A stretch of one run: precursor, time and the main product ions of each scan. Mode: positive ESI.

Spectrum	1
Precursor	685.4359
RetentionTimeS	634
#m/z (Th)|Abundance
685.4341|1000
615.4930|886
616.5009|479
337.2705|98
359.2531|65
323.1400|61
335.2456|57
380.3426|56
361.0460|55
280.2340|53
338.2694|53
303.2360|49
405.2155|49
207.1719|48
222.0793|48
571.3483|48
278.1395|46
124.0859|45
163.0705|44
683.4557|43
438.3339|42
497.2775|41
203.0889|40
505.3363|39
END

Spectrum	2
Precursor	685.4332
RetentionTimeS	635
#m/z (Th)|Abundance
685.4328|1000
615.4969|624
616.4984|250
617.5007|105
683.5941|52
613.5753|51
683.5316|47
233.1732|46
337.2720|40
208.0977|40
277.1706|40
163.1644|37
289.1028|36
123.1157|33
209.1111|30
545.4664|29
647.5098|29
507.3440|28
338.2676|28
495.3349|28
END

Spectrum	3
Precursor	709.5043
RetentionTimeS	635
#m/z (Th)|Abundance
641.5072|1000
642.5139|355
551.3311|279
643.5122|172
607.3889|171
495.2571|168
663.4540|125
664.4811|110
608.3978|105
552.3351|94
607.3508|79
496.2625|79
439.2097|75
551.2915|75
553.3510|67
109.1003|65
359.2551|63
163.1145|61
643.5618|57
707.1596|55
613.4824|53
621.6216|53
707.5131|49
149.1233|48
207.1199|47
328.2244|46
192.1931|45
340.3918|42
END

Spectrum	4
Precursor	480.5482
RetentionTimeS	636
#m/z (Th)|Abundance
480.5468|1000
279.1562|70
478.4051|53
256.2983|52
352.3912|47
296.2413|41
395.4101|40
158.1628|35
213.1333|35
394.4047|35
327.1995|34
478.5287|33
287.1502|32
284.3321|31
320.3254|31
END

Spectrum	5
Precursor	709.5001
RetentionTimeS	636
#m/z (Th)|Abundance
641.5150|1000
642.5150|391
495.2625|147
496.2680|106
607.3945|105
551.3171|61
191.1752|52
608.3994|51
664.4680|48
663.4483|41
END

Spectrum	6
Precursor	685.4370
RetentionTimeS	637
#m/z (Th)|Abundance
685.4363|1000
615.4872|192
683.4095|61
333.1779|53
615.4191|51
265.1327|50
508.5833|50
277.1082|48
220.1071|47
145.0851|44
517.3978|43
637.5368|43
335.2360|42
615.5887|42
253.1719|41
629.3641|41
300.0579|40
309.1633|40
681.4116|39
END

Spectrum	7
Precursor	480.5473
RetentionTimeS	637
#m/z (Th)|Abundance
480.5478|1000
478.5378|122
256.3088|74
225.0457|67
229.2483|66
197.1300|64
325.2400|64
284.3413|63
95.0870|59
411.2976|54
247.2525|53
235.2082|52
355.3629|51
205.0860|50
END

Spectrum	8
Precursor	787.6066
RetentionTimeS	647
#m/z (Th)|Abundance
787.6061|1000
531.3608|188
489.3539|166
532.3635|131
784.5050|92
615.4938|89
124.0926|86
439.2423|82
321.2432|76
490.3458|73
739.4211|66
785.6024|66
784.4559|59
467.3713|58
616.5054|51
225.1439|49
485.2116|46
489.2944|45
161.1410|44
229.0949|40
265.0978|39
344.0926|39
END

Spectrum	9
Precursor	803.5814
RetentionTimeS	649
#m/z (Th)|Abundance
735.5901|1000
736.5891|561
737.5959|183
801.5826|58
111.1140|50
738.5323|47
519.3923|45
317.2930|41
END

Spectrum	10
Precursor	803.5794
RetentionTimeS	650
#m/z (Th)|Abundance
735.5878|1000
736.5947|615
737.6147|161
801.6273|56
95.0888|54
350.1649|46
238.0797|42
351.1865|41
END

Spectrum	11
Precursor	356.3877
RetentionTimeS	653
#m/z (Th)|Abundance
354.4084|1000
310.3448|159
268.2979|72
311.3558|44
END

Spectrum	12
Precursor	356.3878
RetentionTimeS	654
#m/z (Th)|Abundance
354.4074|1000
310.3469|257
356.3829|153
300.3266|84
311.3464|73
282.3169|72
301.3283|48
END

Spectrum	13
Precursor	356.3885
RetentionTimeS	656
#m/z (Th)|Abundance
354.4088|1000
300.3215|459
268.3002|153
310.3417|120
282.3134|112
356.3892|100
301.3300|67
311.3470|56
END

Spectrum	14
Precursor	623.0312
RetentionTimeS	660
#m/z (Th)|Abundance
623.0338|1000
540.0061|894
477.9945|435
331.9559|354
558.0178|332
415.9750|289
393.9718|248
413.9845|233
475.9990|219
300.3246|170
455.9995|163
620.7173|137
351.9637|131
373.9716|119
478.9911|104
248.9862|102
289.9273|102
301.3312|100
246.9233|96
411.9846|95
292.9095|91
352.9481|88
395.9668|87
476.9942|86
494.0156|86
288.9278|77
391.9722|77
559.0245|76
END

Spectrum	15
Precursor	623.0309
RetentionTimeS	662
#m/z (Th)|Abundance
623.0307|1000
540.0056|635
477.9865|489
558.0152|269
455.9852|232
393.9710|215
620.7039|191
351.9529|189
541.0153|176
415.9725|159
621.5026|141
204.9755|132
475.9905|113
395.9659|102
300.3145|101
329.9537|97
289.9385|93
291.9233|93
413.9812|93
371.9718|87
457.9790|86
267.9356|85
391.9672|78
620.6374|77
334.9374|75
331.9487|68
301.3175|65
494.0159|64
END

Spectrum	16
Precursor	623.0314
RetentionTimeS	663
#m/z (Th)|Abundance
540.0004|1000
623.0278|978
477.9899|498
558.0166|490
475.9917|411
393.9683|381
455.9839|361
415.9792|350
351.9548|297
331.9518|201
300.3280|161
541.0063|160
413.9788|156
373.9604|143
620.7114|124
191.9574|119
395.9589|116
311.3032|113
391.9764|103
125.9893|100
185.9434|100
248.9787|97
329.9565|90
416.9714|84
291.9406|82
353.9532|80
354.9490|76
538.0184|75
END

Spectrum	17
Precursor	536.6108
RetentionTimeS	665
#m/z (Th)|Abundance
536.6120|1000
300.3256|128
284.3280|46
282.2773|39
285.3339|37
534.5952|26
301.3293|15
283.2804|14
98.0973|12
340.3535|11
365.1713|9
533.4568|9
111.0836|8
213.1780|8
299.3246|8
253.0298|8
456.4639|8
376.2175|8
309.7682|7
161.1275|7
109.0994|7
352.3615|7
377.1490|7
381.8146|7
END

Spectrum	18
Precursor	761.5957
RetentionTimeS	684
#m/z (Th)|Abundance
761.5889|1000
211.0919|205
505.3535|155
506.3530|114
679.5978|73
621.4694|69
271.1661|64
551.5124|62
483.3722|61
239.2376|60
193.0810|60
227.1234|56
340.1780|52
212.1030|51
573.4681|50
628.5504|50
213.0838|49
111.1152|46
552.3784|46
END

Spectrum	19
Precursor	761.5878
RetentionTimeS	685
#m/z (Th)|Abundance
761.5912|1000
505.3426|259
211.0950|200
506.3562|68
115.9625|61
599.5022|50
265.1631|46
212.1003|43
575.4933|42
621.4907|39
327.1642|37
228.1272|36
483.3672|36
239.2416|35
126.0200|34
229.1275|34
109.0981|33
176.9868|33
365.1483|33
551.4999|33
552.5051|30
95.0876|30
399.2960|30
223.0699|29
189.1091|29
622.4996|29
END

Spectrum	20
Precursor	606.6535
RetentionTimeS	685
#m/z (Th)|Abundance
606.6520|1000
300.3264|144
328.3599|115
352.3984|107
284.2906|82
604.6362|76
567.4258|75
97.0995|73
590.6574|66
551.4180|65
340.3656|60
563.4338|59
194.1940|57
323.3225|57
356.4081|56
230.1417|52
END

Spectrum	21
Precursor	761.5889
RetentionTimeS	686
#m/z (Th)|Abundance
761.5917|1000
211.0913|215
505.3471|131
719.4543|83
282.0540|74
164.0128|62
472.2209|60
574.4769|58
193.0828|55
551.5278|55
368.3710|54
265.0365|52
405.2175|50
483.3695|48
506.3491|48
552.5247|48
551.3839|47
552.4971|44
END

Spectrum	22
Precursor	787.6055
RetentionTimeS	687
#m/z (Th)|Abundance
787.6074|1000
211.0975|189
722.6257|152
531.3804|92
505.3536|91
784.5657|74
723.6285|70
532.3727|67
723.5903|62
577.5189|59
599.5050|54
506.3529|51
527.3272|49
232.1235|43
227.1399|40
533.3900|38
783.5583|37
END

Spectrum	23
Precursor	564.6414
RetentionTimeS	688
#m/z (Th)|Abundance
282.2791|1000
310.3097|962
564.6431|792
311.3122|201
283.2842|165
299.3076|144
327.3364|129
281.2984|122
309.3246|109
328.3441|74
300.2972|42
END

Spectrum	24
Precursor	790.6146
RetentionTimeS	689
#m/z (Th)|Abundance
722.6257|1000
723.6313|530
421.2699|120
420.2651|114
787.5988|109
724.6335|98
725.6287|86
788.6102|86
787.6593|50
END

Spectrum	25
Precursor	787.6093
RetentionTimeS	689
#m/z (Th)|Abundance
722.6325|1000
787.6119|290
723.6222|267
184.0784|70
420.2583|64
340.2825|60
211.0977|59
577.5157|53
END

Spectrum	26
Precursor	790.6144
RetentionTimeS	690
#m/z (Th)|Abundance
722.6288|1000
723.6281|429
420.2653|239
724.6288|98
421.2716|52
301.2136|43
END

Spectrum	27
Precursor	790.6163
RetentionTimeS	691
#m/z (Th)|Abundance
722.6251|1000
723.6288|438
420.2738|151
722.5562|114
724.6362|110
723.5600|55
120.9896|40
END

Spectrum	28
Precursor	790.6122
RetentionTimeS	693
#m/z (Th)|Abundance
722.6271|1000
723.6256|396
420.2664|243
724.6310|76
END

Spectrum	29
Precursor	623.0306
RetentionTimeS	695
#m/z (Th)|Abundance
623.0329|1000
540.0067|957
477.9861|599
620.7117|355
300.3242|269
393.9718|255
475.9894|239
558.0043|222
413.9730|215
455.9834|214
541.0075|152
123.1211|148
411.9854|121
496.0017|110
395.9666|109
331.9603|100
290.9323|99
415.9565|82
245.9422|75
621.4089|74
301.3382|71
244.9248|70
620.6348|69
310.3382|67
478.9402|64
493.9968|64
357.3763|59
313.3658|58
END

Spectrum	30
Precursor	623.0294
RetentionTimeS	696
#m/z (Th)|Abundance
540.0070|1000
623.0327|722
477.9937|386
415.9726|289
393.9717|265
300.3223|253
558.0133|219
289.9423|203
413.9795|176
455.9904|167
290.9288|144
353.9573|130
475.9998|130
541.0087|129
620.6984|127
331.9449|113
373.9642|111
268.9964|98
433.9807|94
351.9570|90
457.9800|86
125.9935|84
542.0086|82
309.9579|79
226.9766|73
455.9644|72
368.9473|72
620.6315|72
END

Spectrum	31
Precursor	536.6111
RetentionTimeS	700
#m/z (Th)|Abundance
536.6121|1000
300.3288|113
284.3299|67
534.5995|52
282.2795|18
301.3237|15
177.1676|13
483.5082|12
533.4789|12
97.1022|11
380.3765|11
282.1143|10
533.3273|10
158.1465|10
188.1171|9
234.2302|9
275.2733|9
288.8002|9
408.7632|9
192.1891|8
205.0878|8
303.2682|8
450.1326|8
END

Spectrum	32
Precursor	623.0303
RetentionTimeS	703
#m/z (Th)|Abundance
623.0255|1000
540.0046|877
558.0183|333
455.9933|253
477.9856|247
300.3276|244
413.9812|202
168.0013|194
269.9415|182
620.7095|142
247.9318|127
393.9667|126
415.9785|124
245.9334|122
475.9896|121
351.9591|113
395.9697|103
621.4396|94
541.0212|91
248.9859|89
373.9618|87
331.9459|83
288.9354|79
289.9449|79
286.9455|78
290.9258|77
559.0328|76
290.9921|69
END

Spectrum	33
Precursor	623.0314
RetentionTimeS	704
#m/z (Th)|Abundance
540.0024|1000
623.0380|775
558.0193|441
475.9893|364
477.9874|308
413.9796|204
300.3250|197
331.9517|172
541.0131|166
393.9706|156
415.9781|129
289.9362|127
457.9836|103
620.7173|98
333.9572|90
309.9363|88
287.9403|77
455.9906|71
370.9530|69
493.9978|65
312.9393|60
621.4188|60
105.9894|59
185.9448|59
352.9449|58
412.9825|58
475.9293|57
351.9540|56
END

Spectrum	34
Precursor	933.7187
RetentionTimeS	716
#m/z (Th)|Abundance
933.7090|1000
637.4827|445
319.2234|218
638.4982|88
653.4907|76
320.2261|69
157.0723|61
653.7236|57
105.0678|40
163.1482|40
654.4808|40
END

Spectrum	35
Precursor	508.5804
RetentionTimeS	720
#m/z (Th)|Abundance
508.5788|1000
356.3886|471
357.3929|47
284.3291|42
256.3030|38
338.3784|30
END

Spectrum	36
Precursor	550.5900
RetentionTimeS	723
#m/z (Th)|Abundance
550.5882|1000
267.2660|174
298.3100|92
296.3302|82
356.3751|61
284.3418|49
331.1317|46
489.7999|41
338.3870|38
269.2725|38
377.4029|38
490.3240|37
464.4900|36
333.1790|34
354.9464|34
547.3274|32
207.0658|32
270.3187|31
268.2906|30
199.0940|30
379.0210|30
493.1711|30
269.1429|29
END

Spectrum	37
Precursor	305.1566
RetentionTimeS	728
#m/z (Th)|Abundance
305.1565|1000
203.1268|38
303.1419|33
223.1000|30
231.0990|30
264.0853|29
247.9208|27
212.2278|24
247.1531|24
END

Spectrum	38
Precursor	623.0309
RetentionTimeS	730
#m/z (Th)|Abundance
540.0062|1000
623.0314|939
558.0164|369
477.9904|352
475.9897|303
393.9684|219
413.9774|185
455.9856|134
620.7002|125
541.0092|121
415.9679|111
331.9475|88
351.9602|88
291.9320|80
289.9442|77
457.9814|59
478.9937|58
290.9257|56
621.4235|50
311.9506|48
494.0011|47
125.9901|46
204.9731|45
287.9466|44
274.9330|42
395.9655|41
292.9248|40
311.2911|40
END

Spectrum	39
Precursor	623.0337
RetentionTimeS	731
#m/z (Th)|Abundance
540.0040|1000
623.0304|929
477.9868|400
558.0192|261
455.9859|248
393.9672|230
475.9961|209
415.9707|188
413.9763|142
620.7115|110
331.9514|110
541.0050|107
351.9568|103
291.9367|71
247.9301|63
125.9928|53
395.9704|50
416.9560|46
478.9709|46
206.9699|44
287.9462|43
289.9447|42
349.9619|41
END

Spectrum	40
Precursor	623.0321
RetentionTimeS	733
#m/z (Th)|Abundance
540.0074|1000
623.0350|823
477.9897|304
455.9860|279
558.0135|268
475.9984|211
415.9702|174
393.9688|166
216.9225|143
413.9806|137
226.9535|131
331.9551|121
541.0139|108
351.9614|103
289.9402|90
204.9709|89
457.9841|75
287.9474|69
352.9475|65
395.9571|63
246.9237|58
291.9387|56
559.0163|55
309.9477|52
200.9521|52
245.9352|52
329.9511|51
620.7119|50
END

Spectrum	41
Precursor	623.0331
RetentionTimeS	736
#m/z (Th)|Abundance
623.0349|1000
540.0054|819
477.9904|403
558.0187|318
475.9951|308
393.9682|223
455.9875|200
331.9508|177
351.9576|146
415.9762|124
413.9758|113
457.9792|107
541.0065|95
289.9454|72
333.9594|72
329.9560|71
411.9750|63
269.9385|63
226.9496|61
391.9750|57
291.9360|57
204.9756|54
496.0028|50
478.9808|49
216.9248|46
287.9442|46
290.9348|44
353.9561|44
END

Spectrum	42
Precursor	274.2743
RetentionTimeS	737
#m/z (Th)|Abundance
274.2705|1000
256.2598|248
230.1448|149
148.0829|93
232.1418|76
230.2438|74
272.1636|73
106.0909|71
254.2572|63
145.1034|62
134.1035|56
189.1190|56
184.8656|54
234.1413|54
132.0536|50
173.1096|49
END

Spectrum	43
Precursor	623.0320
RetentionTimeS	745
#m/z (Th)|Abundance
540.0071|1000
623.0323|921
558.0148|360
477.9891|343
455.9863|220
393.9709|219
475.9941|213
413.9756|161
331.9538|121
415.9700|120
541.0093|94
351.9583|72
289.9428|66
353.9556|55
290.9285|54
559.0206|44
457.9837|42
269.9378|42
END

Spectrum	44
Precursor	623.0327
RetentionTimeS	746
#m/z (Th)|Abundance
623.0324|1000
540.0063|931
477.9882|382
558.0159|348
475.9937|202
455.9863|190
393.9709|179
415.9712|141
541.0071|129
413.9734|123
331.9518|108
351.9612|87
457.9817|69
289.9438|55
290.9263|55
373.9655|48
478.9881|45
269.9372|45
287.9462|42
395.9639|42
329.9571|42
291.9368|41
494.0099|40
END

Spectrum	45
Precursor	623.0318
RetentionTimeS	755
#m/z (Th)|Abundance
623.0316|1000
540.0064|892
477.9884|383
558.0156|294
475.9924|207
393.9690|199
455.9866|174
415.9714|133
413.9777|121
541.0091|113
331.9532|92
351.9584|82
289.9423|61
457.9836|54
478.9872|52
353.9550|42
395.9642|41
287.9453|39
END

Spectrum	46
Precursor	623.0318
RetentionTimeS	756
#m/z (Th)|Abundance
540.0050|1000
623.0309|917
477.9881|401
558.0165|342
475.9931|233
393.9692|213
455.9876|213
415.9710|142
413.9763|133
541.0074|115
331.9543|109
351.9605|90
289.9430|80
457.9846|64
333.9488|52
287.9470|52
353.9581|51
291.9378|47
395.9625|44
559.0153|43
373.9621|42
478.9851|41
END

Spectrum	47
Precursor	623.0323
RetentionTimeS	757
#m/z (Th)|Abundance
540.0063|1000
623.0318|942
477.9891|420
558.0167|347
393.9689|232
475.9935|213
455.9877|190
415.9731|153
413.9772|149
331.9536|127
541.0103|113
351.9586|92
289.9432|69
457.9846|56
291.9394|51
353.9544|51
269.9369|49
125.9929|46
287.9484|45
559.0211|45
478.9877|43
329.9576|41
290.9259|41
END

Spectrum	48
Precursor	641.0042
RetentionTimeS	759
#m/z (Th)|Abundance
602.0248|1000
603.0215|348
622.0147|265
582.0074|138
467.0956|109
250.9393|88
619.9365|86
152.9688|85
217.0800|85
487.1687|80
527.7001|80
487.2599|79
380.8878|76
537.3297|75
142.0117|74
589.5704|74
472.7716|70
206.9282|69
498.1924|68
340.8759|66
474.7606|66
226.9763|65
248.9772|65
END

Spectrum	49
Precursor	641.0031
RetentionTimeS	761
#m/z (Th)|Abundance
602.0234|1000
640.9946|182
603.0275|142
562.0109|105
622.0314|86
517.9943|78
230.8864|64
464.8522|63
535.7429|61
617.9655|58
502.7352|55
583.0214|55
524.8704|53
582.7485|53
452.7799|51
266.9271|50
614.7451|48
328.9927|47
337.2014|47
266.9641|47
637.9389|47
181.0156|45
397.8556|45
393.9740|44
300.9341|43
626.7744|42
END

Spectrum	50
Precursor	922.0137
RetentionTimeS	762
#m/z (Th)|Abundance
922.0164|1000
622.0240|294
705.9877|120
602.0219|107
739.9679|77
303.1675|67
783.6843|62
343.0284|57
467.1317|57
677.9813|57
479.9171|52
301.1333|50
508.8311|48
824.1703|47
209.1262|46
217.8849|45
708.7927|45
789.2070|45
END

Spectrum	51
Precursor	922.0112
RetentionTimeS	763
#m/z (Th)|Abundance
922.0141|1000
622.0275|363
232.9318|60
527.3705|56
720.4764|56
533.3160|55
836.9321|55
845.4860|55
705.9753|53
189.0172|51
520.0703|50
250.9508|49
435.0066|49
656.7959|49
773.8520|49
732.8937|48
253.9183|46
461.3666|46
849.9276|46
666.7415|45
677.9760|45
729.5439|45
752.4609|45
279.9510|43
545.8713|43
602.0358|43
705.4627|43
END

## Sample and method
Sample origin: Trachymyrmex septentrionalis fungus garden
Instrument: maXis
Method: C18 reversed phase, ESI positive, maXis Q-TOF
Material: fungus garden
Extract: dichloromethane:methanol 2:1
Dataset: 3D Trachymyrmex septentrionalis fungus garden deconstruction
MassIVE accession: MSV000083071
